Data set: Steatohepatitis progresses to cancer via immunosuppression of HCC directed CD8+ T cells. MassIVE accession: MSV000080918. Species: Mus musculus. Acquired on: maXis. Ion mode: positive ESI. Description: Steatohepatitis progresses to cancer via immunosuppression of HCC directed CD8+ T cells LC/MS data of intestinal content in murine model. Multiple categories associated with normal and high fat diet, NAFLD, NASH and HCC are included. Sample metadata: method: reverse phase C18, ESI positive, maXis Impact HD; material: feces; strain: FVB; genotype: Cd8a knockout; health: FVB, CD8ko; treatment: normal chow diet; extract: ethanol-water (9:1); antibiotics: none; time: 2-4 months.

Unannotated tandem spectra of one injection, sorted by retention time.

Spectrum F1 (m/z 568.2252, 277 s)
#m/z | Relative
355.261 | 46
373.273 | 32
393.211 | 244
394.214 | 37
411.221 | 494
412.220 | 169
413.228 | 31
429.233 | 340
430.236 | 110
431.241 | 30
445.224 | 34
447.243 | 242
448.213 | 24
448.244 | 28
465.245 | 137
469.298 | 33
491.180 | 53
509.190 | 132
525.189 | 37
527.113 | 27
527.199 | 753
528.202 | 202
529.201 | 37
545.124 | 38
545.207 | 1000
546.209 | 181
547.199 | 78
565.301 | 29

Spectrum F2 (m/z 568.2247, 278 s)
#m/z | Relative
219.104 | 27
355.265 | 39
356.263 | 29
375.198 | 38
393.208 | 188
394.214 | 83
411.220 | 531
412.224 | 155
413.220 | 31
429.230 | 440
430.235 | 63
431.238 | 28
447.175 | 27
447.240 | 275
448.246 | 83
465.256 | 97
509.185 | 123
510.200 | 47
513.213 | 25
527.197 | 760
528.195 | 103
529.203 | 51
543.201 | 35
545.210 | 1000
546.214 | 170
547.197 | 39
549.214 | 23
563.221 | 32

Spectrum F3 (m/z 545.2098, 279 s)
#m/z | Relative
172.130 | 58
293.220 | 60
299.177 | 120
300.167 | 69
301.149 | 63
355.264 | 190
373.272 | 103
393.213 | 123
409.180 | 64
411.222 | 179
427.193 | 102
429.230 | 209
431.141 | 60
445.224 | 75
447.245 | 152
487.251 | 60
492.177 | 57
509.201 | 75
525.159 | 58
527.196 | 540
528.210 | 84
529.195 | 76
529.230 | 67
542.159 | 94
542.257 | 64
543.169 | 64
543.252 | 57
545.210 | 1000

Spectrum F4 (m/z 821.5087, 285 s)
#m/z | Relative
86.097 | 143
149.136 | 102
167.069 | 82
217.156 | 61
261.215 | 64
267.125 | 88
279.233 | 549
280.238 | 58
287.200 | 69
295.219 | 108
297.246 | 248
298.249 | 89
315.194 | 86
315.249 | 58
316.197 | 100
333.203 | 315
333.262 | 1000
334.204 | 144
334.261 | 100
335.221 | 61
335.263 | 110
337.201 | 66
355.262 | 220
356.263 | 113
373.270 | 162
577.975 | 75
723.491 | 75
761.832 | 63

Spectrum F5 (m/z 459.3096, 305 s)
#m/z | Relative
119.085 | 197
135.116 | 202
145.102 | 184
147.116 | 189
150.099 | 272
157.104 | 272
161.136 | 272
172.120 | 202
185.132 | 531
203.147 | 268
207.140 | 184
217.125 | 215
233.156 | 219
251.123 | 211
336.736 | 219
359.189 | 228
373.272 | 219
411.239 | 246
413.308 | 395
421.366 | 193
423.281 | 329
439.290 | 189
441.293 | 312
457.231 | 312
457.286 | 500
457.315 | 421
457.373 | 189
459.316 | 1000

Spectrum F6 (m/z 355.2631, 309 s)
#m/z | Relative
81.070 | 90
101.025 | 64
119.085 | 81
135.070 | 64
143.110 | 69
145.102 | 64
147.118 | 133
157.102 | 94
159.119 | 141
161.136 | 75
167.089 | 64
175.145 | 81
177.127 | 124
185.133 | 92
199.149 | 99
206.085 | 64
213.127 | 112
254.217 | 73
283.210 | 69
293.792 | 79
319.145 | 67
321.684 | 64
325.163 | 64
327.284 | 96
336.222 | 122
353.235 | 169
353.294 | 71
355.259 | 1000

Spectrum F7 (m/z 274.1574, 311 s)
#m/z | Relative
95.081 | 234
132.957 | 242
159.120 | 250
164.113 | 258
167.068 | 258
173.085 | 347
181.090 | 218
181.124 | 500
190.093 | 298
196.149 | 234
197.132 | 460
206.117 | 427
214.098 | 266
214.123 | 234
214.170 | 242
215.122 | 1000
224.127 | 347
227.127 | 331
233.134 | 524
254.079 | 234
255.162 | 524
256.170 | 411
257.104 | 274
259.141 | 298
263.153 | 605
264.062 | 258
271.149 | 298
272.152 | 573

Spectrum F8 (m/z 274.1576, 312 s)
#m/z | Relative
106.019 | 204
119.092 | 199
133.104 | 169
151.078 | 209
154.988 | 179
175.135 | 179
183.081 | 184
195.141 | 229
206.114 | 348
209.112 | 289
215.113 | 244
223.103 | 313
224.126 | 1000
225.105 | 214
227.126 | 522
228.128 | 179
233.129 | 751
241.080 | 184
242.138 | 239
243.145 | 174
245.140 | 378
250.139 | 234
255.169 | 194
257.181 | 239
260.145 | 284
263.152 | 572
271.131 | 189
272.159 | 308

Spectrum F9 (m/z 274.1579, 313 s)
#m/z | Relative
106.077 | 258
109.068 | 292
131.975 | 292
138.104 | 225
143.053 | 219
150.101 | 205
184.112 | 212
190.163 | 199
194.084 | 232
195.132 | 205
196.097 | 292
206.123 | 225
215.122 | 503
224.122 | 1000
227.133 | 569
233.132 | 749
241.189 | 232
242.141 | 292
256.167 | 252
260.151 | 219
262.124 | 444
262.887 | 503
263.151 | 556
264.133 | 252
269.147 | 232
272.156 | 801
272.250 | 225
274.156 | 583

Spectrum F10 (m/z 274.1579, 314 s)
#m/z | Relative
139.072 | 175
159.114 | 175
186.062 | 160
187.147 | 155
189.116 | 240
195.135 | 145
202.064 | 200
215.120 | 275
218.123 | 185
220.164 | 185
224.118 | 540
225.120 | 190
226.069 | 155
227.129 | 485
231.915 | 155
233.135 | 690
242.136 | 350
254.142 | 150
256.174 | 350
260.145 | 175
262.146 | 185
262.851 | 330
263.118 | 155
263.152 | 390
264.156 | 300
269.052 | 155
270.860 | 190
272.157 | 1000

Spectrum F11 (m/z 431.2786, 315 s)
#m/z | Relative
134.028 | 64
134.106 | 52
135.115 | 72
136.063 | 109
147.118 | 47
159.116 | 113
161.131 | 70
179.103 | 63
181.124 | 49
189.125 | 47
191.871 | 53
197.062 | 47
205.159 | 84
209.130 | 74
257.195 | 75
277.221 | 47
294.047 | 60
339.228 | 52
352.200 | 47
356.757 | 52
413.296 | 88
416.301 | 53
418.238 | 49
429.226 | 67
429.273 | 99
429.295 | 120
429.337 | 53
431.274 | 1000

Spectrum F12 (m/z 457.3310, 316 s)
#m/z | Relative
121.100 | 241
135.118 | 234
149.133 | 253
159.118 | 228
173.132 | 431
175.150 | 262
177.127 | 228
199.155 | 269
205.126 | 156
205.158 | 200
219.174 | 228
221.191 | 225
235.210 | 256
241.190 | 147
263.165 | 166
337.175 | 216
341.169 | 150
381.317 | 197
393.317 | 194
411.324 | 319
419.297 | 156
421.326 | 181
433.516 | 159
439.322 | 541
454.301 | 153
455.252 | 272
455.315 | 303
457.337 | 1000

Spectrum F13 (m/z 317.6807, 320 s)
#m/z | Relative
81.071 | 236
169.100 | 236
171.092 | 176
180.105 | 266
184.110 | 181
186.082 | 171
193.056 | 171
212.086 | 186
215.147 | 256
222.125 | 221
229.117 | 166
247.130 | 382
259.170 | 181
265.147 | 221
271.208 | 507
286.212 | 176
293.072 | 266
293.232 | 171
301.226 | 171
303.668 | 603
304.176 | 276
306.126 | 211
306.171 | 663
306.692 | 322
307.682 | 322
315.181 | 583
315.686 | 1000
316.167 | 181

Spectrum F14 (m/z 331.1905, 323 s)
#m/z | Relative
95.087 | 49
136.941 | 40
187.075 | 89
191.042 | 40
203.107 | 382
204.112 | 157
209.150 | 43
209.998 | 52
215.112 | 108
217.774 | 48
225.082 | 44
229.125 | 99
231.124 | 79
242.056 | 43
242.115 | 68
243.147 | 43
244.177 | 67
258.160 | 43
259.015 | 44
269.182 | 46
300.157 | 49
300.703 | 43
302.179 | 45
311.165 | 55
311.294 | 57
313.053 | 46
313.175 | 52
331.187 | 1000

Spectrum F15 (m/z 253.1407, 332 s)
#m/z | Relative
123.115 | 95
169.102 | 190
171.042 | 84
181.089 | 88
193.020 | 66
200.072 | 102
206.112 | 208
211.166 | 73
214.110 | 95
224.125 | 288
225.055 | 91
233.070 | 128
233.128 | 109
240.131 | 58
241.143 | 223
251.095 | 77
251.144 | 120
253.140 | 1000

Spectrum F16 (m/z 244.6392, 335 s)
#m/z | Relative
84.079 | 142
122.110 | 107
160.067 | 116
170.080 | 176
172.123 | 124
175.029 | 120
183.086 | 124
185.043 | 107
186.145 | 120
189.042 | 129
198.142 | 99
201.155 | 77
205.112 | 172
212.129 | 99
219.845 | 112
222.075 | 107
224.125 | 1000
225.106 | 129
231.088 | 94
233.130 | 751
242.138 | 665
243.124 | 142

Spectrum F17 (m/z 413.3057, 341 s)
#m/z | Relative
113.059 | 463
125.099 | 415
131.086 | 707
135.114 | 341
137.067 | 366
152.085 | 378
157.101 | 756
161.132 | 512
164.116 | 451
175.071 | 598
187.113 | 390
199.152 | 561
228.858 | 427
252.186 | 341
283.203 | 659
305.214 | 427
361.285 | 488
366.290 | 488
377.281 | 354
386.264 | 512
389.207 | 427
391.178 | 402
395.297 | 890
397.314 | 707
402.735 | 427
402.893 | 415
411.204 | 805
411.274 | 1000

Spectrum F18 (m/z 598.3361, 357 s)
#m/z | Relative
146.062 | 44
147.119 | 44
149.129 | 44
162.056 | 791
163.059 | 85
180.102 | 237
190.051 | 280
191.053 | 114
203.181 | 37
208.061 | 1000
209.066 | 105
235.059 | 31
243.134 | 46
259.169 | 35
271.200 | 38
303.171 | 100
305.175 | 31
337.252 | 35
373.270 | 44
457.253 | 40
472.238 | 34
547.302 | 56
565.317 | 44
575.284 | 83
595.344 | 114
596.307 | 66
596.359 | 117
598.329 | 184

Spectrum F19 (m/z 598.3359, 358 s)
#m/z | Relative
146.060 | 89
162.036 | 58
162.057 | 487
163.058 | 41
163.147 | 33
172.129 | 32
180.106 | 216
190.051 | 306
208.062 | 1000
209.063 | 75
233.152 | 41
267.130 | 34
303.170 | 55
304.158 | 32
337.245 | 40
355.263 | 135
373.281 | 31
457.260 | 38
547.296 | 135
565.312 | 67
570.311 | 33
572.344 | 31
575.287 | 168
579.413 | 38
595.331 | 51
596.162 | 33
596.309 | 37
598.343 | 177

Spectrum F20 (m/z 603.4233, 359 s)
#m/z | Relative
93.069 | 133
120.080 | 220
129.055 | 301
135.117 | 210
147.065 | 227
163.153 | 136
201.170 | 150
208.064 | 154
209.064 | 196
213.084 | 161
219.178 | 287
231.217 | 143
257.037 | 143
299.251 | 185
303.171 | 154
339.226 | 178
371.927 | 133
396.225 | 129
411.356 | 210
422.350 | 133
439.353 | 199
440.366 | 150
456.696 | 189
457.370 | 1000
458.378 | 287
565.317 | 171
600.336 | 143
601.331 | 143

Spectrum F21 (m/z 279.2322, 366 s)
#m/z | Relative
79.058 | 52
81.069 | 54
93.069 | 63
95.083 | 50
97.066 | 54
97.100 | 69
110.105 | 65
111.119 | 105
123.121 | 98
132.092 | 54
137.024 | 56
159.116 | 63
161.135 | 153
174.139 | 96
181.134 | 57
181.160 | 50
183.141 | 67
195.146 | 65
198.170 | 56
202.105 | 65
223.179 | 86
225.135 | 128
237.140 | 126
260.139 | 69
261.225 | 125
262.218 | 111
272.195 | 84
279.235 | 1000

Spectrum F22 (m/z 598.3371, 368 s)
#m/z | Relative
135.116 | 58
159.118 | 46
162.056 | 860
163.055 | 91
190.052 | 227
191.056 | 55
208.062 | 1000
209.063 | 77
227.179 | 45
283.181 | 44
355.261 | 155
356.266 | 61
498.115 | 46
512.281 | 49
529.286 | 120
543.816 | 47
547.295 | 252
548.292 | 91
549.318 | 55
565.299 | 104
575.289 | 283
576.301 | 47
577.291 | 72
578.347 | 52
593.288 | 74
595.367 | 52
596.342 | 77
598.340 | 230

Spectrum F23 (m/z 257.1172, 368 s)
#m/z | Relative
83.085 | 72
109.104 | 86
111.120 | 72
120.093 | 72
123.121 | 77
131.050 | 141
133.069 | 69
151.075 | 97
151.145 | 75
156.062 | 69
157.072 | 88
163.072 | 99
163.148 | 86
170.019 | 75
171.115 | 77
179.065 | 86
184.085 | 94
190.107 | 69
209.992 | 86
225.117 | 97
227.084 | 91
227.131 | 83
233.137 | 72
237.134 | 88
239.172 | 119
240.181 | 105
247.145 | 122
257.115 | 1000

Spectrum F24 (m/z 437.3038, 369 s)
#m/z | Relative
95.089 | 891
109.103 | 764
119.087 | 445
121.104 | 395
123.083 | 496
133.102 | 781
147.116 | 706
159.114 | 891
167.181 | 387
169.102 | 832
175.149 | 613
187.113 | 395
187.147 | 513
203.182 | 1000
215.183 | 403
219.137 | 420
231.134 | 403
233.194 | 378
289.180 | 344
321.225 | 445
392.299 | 655
399.122 | 344
416.755 | 639
419.292 | 874
421.321 | 370
423.368 | 639
435.235 | 471
435.256 | 378

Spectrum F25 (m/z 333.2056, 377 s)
#m/z | Relative
109.101 | 146
117.070 | 118
155.107 | 182
159.119 | 159
160.038 | 136
172.109 | 191
179.149 | 159
193.035 | 123
201.164 | 127
209.077 | 227
214.132 | 132
218.202 | 155
222.154 | 141
257.148 | 123
261.122 | 182
272.167 | 127
277.222 | 127
279.140 | 146
279.228 | 159
279.931 | 200
288.147 | 182
289.221 | 168
319.131 | 123
320.177 | 136
320.666 | 127
331.159 | 245
331.208 | 136
333.202 | 1000

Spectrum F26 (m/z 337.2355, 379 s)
#m/z | Relative
111.078 | 86
112.989 | 109
115.080 | 115
131.051 | 99
149.131 | 151
161.135 | 109
193.159 | 89
195.075 | 92
207.093 | 95
207.140 | 86
225.138 | 105
234.132 | 112
242.141 | 95
256.135 | 102
264.079 | 115
273.187 | 86
274.150 | 89
277.164 | 118
278.183 | 86
285.007 | 92
294.108 | 92
307.132 | 99
307.185 | 240
308.217 | 92
317.185 | 99
325.160 | 128
335.221 | 793
337.236 | 1000

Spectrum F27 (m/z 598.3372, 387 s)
#m/z | Relative
134.059 | 20
162.014 | 26
162.055 | 300
163.055 | 48
173.101 | 22
173.125 | 28
185.130 | 30
190.052 | 141
208.061 | 1000
209.064 | 62
227.180 | 20
247.164 | 20
268.261 | 29
275.199 | 34
281.189 | 40
316.201 | 23
337.246 | 21
355.265 | 282
356.270 | 43
494.744 | 23
529.321 | 22
562.323 | 33
575.322 | 25
577.339 | 34
580.328 | 62
595.342 | 47
596.300 | 20
596.424 | 27

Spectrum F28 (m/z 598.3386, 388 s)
#m/z | Relative
146.060 | 70
162.056 | 546
163.058 | 123
184.070 | 62
185.133 | 66
190.048 | 349
208.060 | 1000
209.065 | 237
210.063 | 69
227.150 | 64
245.157 | 55
249.179 | 64
337.245 | 74
355.262 | 798
356.269 | 135
373.269 | 84
447.680 | 51
465.227 | 56
493.300 | 74
531.343 | 52
562.306 | 79
563.280 | 51
575.325 | 70
580.356 | 70
595.336 | 71
595.392 | 74
596.333 | 66
598.335 | 81

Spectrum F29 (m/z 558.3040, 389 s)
#m/z | Relative
140.069 | 136
158.081 | 348
160.126 | 47
176.089 | 165
177.092 | 97
220.031 | 59
269.225 | 60
285.242 | 681
286.250 | 118
336.216 | 47
406.203 | 64
408.250 | 47
434.186 | 58
486.261 | 119
487.264 | 66
504.275 | 550
505.274 | 211
521.304 | 73
522.292 | 189
523.297 | 66
534.177 | 55
534.314 | 50
540.280 | 58
548.231 | 51
551.318 | 55
555.314 | 114
556.335 | 64
558.303 | 1000

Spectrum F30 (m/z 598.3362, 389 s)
#m/z | Relative
128.072 | 43
146.061 | 55
162.056 | 635
163.054 | 34
189.164 | 31
190.051 | 182
208.060 | 1000
208.128 | 36
209.064 | 105
211.079 | 33
215.181 | 35
239.174 | 38
255.109 | 35
351.173 | 38
355.264 | 405
356.269 | 104
373.277 | 38
383.381 | 41
392.278 | 32
398.121 | 32
519.237 | 35
563.339 | 40
575.333 | 57
580.325 | 66
595.337 | 32
596.331 | 63
596.697 | 33
598.344 | 72

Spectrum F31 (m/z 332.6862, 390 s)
#m/z | Relative
84.084 | 727
95.083 | 606
107.050 | 924
119.083 | 894
133.101 | 1000
151.076 | 864
191.183 | 485
207.063 | 545
209.139 | 591
214.102 | 591
223.075 | 530
227.095 | 500
227.156 | 788
231.143 | 500
235.140 | 485
240.145 | 864
248.140 | 545
249.158 | 485
249.182 | 697
251.072 | 515
258.160 | 636
262.138 | 818
269.772 | 727
271.150 | 576
272.205 | 545
281.153 | 530
330.193 | 561
331.174 | 742

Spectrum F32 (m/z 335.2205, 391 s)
#m/z | Relative
94.069 | 65
95.087 | 72
99.082 | 69
109.101 | 76
110.062 | 88
127.112 | 72
133.100 | 90
149.136 | 76
165.091 | 69
169.100 | 65
191.095 | 69
210.148 | 65
218.124 | 76
237.163 | 88
250.159 | 79
271.139 | 95
273.154 | 76
281.140 | 106
281.170 | 92
287.203 | 83
290.226 | 113
294.124 | 85
299.257 | 97
317.134 | 92
323.185 | 72
333.206 | 349
333.263 | 81
335.218 | 1000

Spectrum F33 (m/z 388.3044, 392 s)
#m/z | Relative
81.035 | 297
81.070 | 308
86.063 | 495
125.098 | 374
126.103 | 451
132.067 | 1000
140.117 | 396
145.102 | 671
147.116 | 429
151.134 | 319
153.093 | 363
157.032 | 330
175.149 | 297
189.133 | 341
217.075 | 319
260.181 | 308
265.004 | 308
265.195 | 319
272.123 | 374
321.229 | 374
325.727 | 341
331.216 | 352
353.246 | 385
355.171 | 506
358.246 | 341
371.258 | 737
380.158 | 385
386.182 | 330

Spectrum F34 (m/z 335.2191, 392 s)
#m/z | Relative
81.072 | 67
86.092 | 62
107.050 | 98
133.104 | 72
139.011 | 80
139.107 | 62
151.071 | 183
158.049 | 103
167.020 | 114
174.079 | 78
177.130 | 93
181.089 | 65
185.135 | 83
191.104 | 103
209.100 | 85
221.165 | 98
240.115 | 75
275.122 | 70
277.728 | 85
302.187 | 65
306.193 | 65
313.202 | 67
315.200 | 109
317.205 | 150
321.673 | 70
325.131 | 106
333.204 | 116
335.220 | 1000

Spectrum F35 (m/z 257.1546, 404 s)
#m/z | Relative
83.087 | 116
95.084 | 128
107.087 | 87
109.100 | 99
137.050 | 74
150.070 | 70
161.137 | 93
180.092 | 95
184.093 | 124
185.145 | 78
193.096 | 112
199.123 | 76
207.110 | 70
216.129 | 215
224.124 | 345
225.095 | 68
225.134 | 760
225.864 | 87
226.138 | 174
227.098 | 68
233.128 | 471
234.138 | 1000
237.144 | 205
243.145 | 167
245.101 | 99
245.145 | 196
246.145 | 285
255.161 | 141

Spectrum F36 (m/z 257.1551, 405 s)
#m/z | Relative
107.087 | 190
109.101 | 124
144.065 | 121
147.114 | 141
157.103 | 100
167.147 | 88
170.077 | 148
175.093 | 86
181.103 | 150
184.093 | 333
197.100 | 155
203.059 | 121
203.101 | 79
216.130 | 395
217.072 | 174
221.077 | 164
224.125 | 231
225.134 | 1000
233.122 | 136
234.139 | 795
235.138 | 141
237.147 | 129
243.089 | 88
243.141 | 312
245.132 | 129
246.124 | 136
246.152 | 269
247.113 | 81

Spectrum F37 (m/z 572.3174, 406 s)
#m/z | Relative
122.063 | 127
140.070 | 98
158.082 | 404
161.058 | 57
176.094 | 368
177.097 | 83
191.110 | 60
220.038 | 121
221.156 | 57
274.069 | 48
276.068 | 56
294.070 | 67
299.258 | 955
300.260 | 312
301.269 | 88
373.263 | 65
481.220 | 88
500.273 | 301
518.288 | 561
520.287 | 92
536.304 | 137
537.307 | 71
554.302 | 167
569.274 | 303
570.284 | 241
570.356 | 70
570.465 | 65
572.321 | 1000

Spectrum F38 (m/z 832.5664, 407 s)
#m/z | Relative
155.117 | 30
156.078 | 31
299.258 | 1000
300.261 | 183
305.123 | 44
311.217 | 33
317.800 | 31
365.176 | 31
378.283 | 32
388.749 | 39
409.146 | 35
411.099 | 34
437.192 | 823
438.194 | 187
438.285 | 43
439.194 | 84
440.276 | 639
441.291 | 100
441.334 | 39
520.926 | 31
573.798 | 52
636.421 | 31
680.381 | 35
767.282 | 36
784.065 | 34
790.377 | 31
814.084 | 34
830.494 | 67

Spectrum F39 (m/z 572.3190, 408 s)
#m/z | Relative
122.060 | 81
140.072 | 87
158.082 | 184
159.089 | 21
176.092 | 85
194.100 | 20
220.041 | 31
274.074 | 15
294.074 | 23
299.260 | 441
300.265 | 80
301.263 | 16
422.269 | 27
440.277 | 31
500.279 | 57
501.290 | 25
518.285 | 385
519.288 | 85
520.301 | 38
536.293 | 42
537.306 | 17
554.300 | 39
555.325 | 23
569.278 | 96
569.353 | 18
570.280 | 71
570.337 | 30
572.321 | 1000

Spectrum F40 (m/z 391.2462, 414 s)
#m/z | Relative
86.055 | 12
99.082 | 12
128.069 | 18
132.067 | 28
137.130 | 13
145.104 | 14
147.119 | 16
159.116 | 19
172.951 | 14
199.167 | 18
293.142 | 13
296.298 | 17
299.858 | 14
301.160 | 15
314.138 | 13
324.297 | 16
329.179 | 16
334.199 | 18
343.176 | 14
343.665 | 16
348.265 | 16
351.248 | 20
359.669 | 21
375.219 | 23
388.937 | 22
389.217 | 19
389.285 | 14
391.247 | 1000

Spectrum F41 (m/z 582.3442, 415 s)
#m/z | Relative
146.062 | 433
147.064 | 95
162.037 | 24
174.058 | 173
175.058 | 30
192.065 | 1000
193.069 | 81
194.085 | 25
197.094 | 28
199.149 | 63
205.121 | 25
221.194 | 40
227.185 | 38
228.970 | 25
264.156 | 23
317.208 | 33
329.024 | 29
355.263 | 438
356.268 | 131
359.185 | 25
513.258 | 24
518.336 | 25
547.313 | 29
561.393 | 27
565.346 | 36
579.270 | 25
579.392 | 47
580.370 | 58

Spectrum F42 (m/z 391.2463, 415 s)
#m/z | Relative
83.050 | 21
110.072 | 21
111.079 | 23
137.077 | 21
137.130 | 26
143.076 | 24
147.046 | 21
149.026 | 21
150.024 | 20
165.068 | 22
190.989 | 20
191.037 | 32
212.153 | 21
219.168 | 28
223.067 | 20
238.097 | 37
241.192 | 22
280.249 | 24
323.154 | 24
341.269 | 30
345.142 | 31
353.196 | 30
355.265 | 27
360.985 | 26
361.201 | 21
377.889 | 27
389.235 | 60
391.243 | 1000

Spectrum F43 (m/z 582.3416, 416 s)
#m/z | Relative
86.096 | 31
93.070 | 45
146.061 | 539
147.065 | 73
169.100 | 31
174.056 | 187
185.130 | 39
188.101 | 40
192.066 | 1000
193.063 | 46
226.203 | 34
228.151 | 52
248.176 | 31
252.168 | 30
255.209 | 34
273.181 | 45
337.265 | 30
339.198 | 31
355.262 | 397
356.269 | 114
397.237 | 31
417.238 | 34
546.323 | 44
550.312 | 33
564.336 | 117
579.288 | 55
579.329 | 66
582.349 | 69

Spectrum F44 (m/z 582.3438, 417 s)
#m/z | Relative
145.101 | 28
146.060 | 467
147.062 | 32
165.094 | 28
174.055 | 173
175.060 | 35
185.142 | 27
187.147 | 44
192.066 | 1000
193.069 | 82
225.169 | 32
247.171 | 29
307.169 | 38
355.264 | 398
356.267 | 56
373.267 | 45
439.366 | 31
500.262 | 31
547.335 | 28
561.306 | 52
562.320 | 27
564.323 | 76
579.294 | 26
579.354 | 43
579.394 | 30
580.294 | 28
580.318 | 38
582.350 | 51

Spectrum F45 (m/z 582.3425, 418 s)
#m/z | Relative
121.106 | 24
146.060 | 542
147.064 | 28
147.109 | 18
153.070 | 19
159.121 | 21
174.055 | 153
176.066 | 18
189.163 | 36
192.066 | 1000
193.072 | 127
199.151 | 26
213.164 | 23
254.200 | 58
297.120 | 21
299.260 | 21
355.264 | 438
356.268 | 83
439.378 | 19
515.300 | 28
546.321 | 61
561.278 | 31
561.316 | 52
564.342 | 59
565.325 | 25
579.288 | 26
579.310 | 30
579.340 | 24

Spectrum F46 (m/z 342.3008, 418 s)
#m/z | Relative
88.075 | 106
109.063 | 70
121.100 | 68
131.082 | 65
171.149 | 79
187.227 | 61
189.163 | 59
214.077 | 63
249.115 | 65
261.102 | 93
268.262 | 68
273.138 | 56
277.201 | 68
280.265 | 341
287.687 | 68
298.277 | 479
307.232 | 63
307.261 | 59
308.211 | 86
309.201 | 90
322.178 | 140
323.186 | 79
324.294 | 124
325.198 | 68
327.270 | 108
333.199 | 63
340.194 | 208
342.305 | 1000

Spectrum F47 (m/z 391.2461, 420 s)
#m/z | Relative
86.061 | 22
109.102 | 17
130.081 | 19
132.071 | 18
135.120 | 15
137.041 | 19
138.088 | 16
145.102 | 15
151.038 | 15
159.124 | 20
163.149 | 15
167.071 | 17
215.101 | 19
217.144 | 14
263.165 | 21
268.309 | 13
283.158 | 15
286.152 | 14
315.155 | 15
320.290 | 17
336.312 | 23
339.188 | 32
343.233 | 22
346.249 | 23
353.200 | 16
353.259 | 16
389.247 | 26
391.246 | 1000

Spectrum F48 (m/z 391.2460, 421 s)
#m/z | Relative
79.056 | 9
100.077 | 7
117.959 | 7
123.044 | 8
135.114 | 8
149.026 | 15
159.115 | 7
165.012 | 11
171.115 | 8
192.956 | 9
201.067 | 8
210.024 | 9
210.763 | 8
214.101 | 9
251.174 | 8
288.142 | 10
291.044 | 9
293.149 | 8
336.204 | 9
350.916 | 9
353.734 | 9
364.180 | 10
374.659 | 8
379.244 | 13
382.694 | 9
389.172 | 8
389.252 | 14
391.246 | 1000

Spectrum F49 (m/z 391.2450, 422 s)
#m/z | Relative
147.115 | 6
149.016 | 6
149.130 | 12
154.942 | 5
172.953 | 7
173.097 | 7
173.138 | 6
202.158 | 7
206.114 | 7
221.123 | 6
228.141 | 5
241.080 | 5
258.113 | 6
345.769 | 7
347.284 | 6
351.190 | 16
371.091 | 8
372.304 | 6
374.272 | 10
380.288 | 6
381.253 | 6
381.685 | 6
383.271 | 8
389.181 | 10
389.231 | 37
389.265 | 10
389.710 | 8
391.246 | 1000

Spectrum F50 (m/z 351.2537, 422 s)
#m/z | Relative
95.079 | 86
97.066 | 99
99.079 | 83
103.076 | 92
109.100 | 158
119.082 | 92
121.102 | 119
123.121 | 83
133.088 | 86
149.132 | 89
154.073 | 106
160.112 | 89
161.132 | 248
172.127 | 116
219.184 | 86
241.194 | 135
243.216 | 92
254.102 | 86
259.206 | 205
261.223 | 129
277.224 | 92
295.292 | 109
306.161 | 149
314.008 | 92
331.217 | 106
333.249 | 92
335.251 | 122
351.256 | 1000

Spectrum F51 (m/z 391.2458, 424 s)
#m/z | Relative
95.085 | 22
105.074 | 16
123.113 | 21
143.060 | 14
165.164 | 22
172.940 | 15
173.123 | 14
177.008 | 16
199.071 | 16
208.140 | 13
238.092 | 14
266.147 | 14
281.159 | 16
285.067 | 15
312.689 | 15
319.153 | 14
347.245 | 17
349.719 | 19
351.687 | 16
357.263 | 14
358.699 | 28
359.210 | 18
359.682 | 14
372.304 | 23
376.251 | 15
382.190 | 15
389.219 | 13
391.246 | 1000
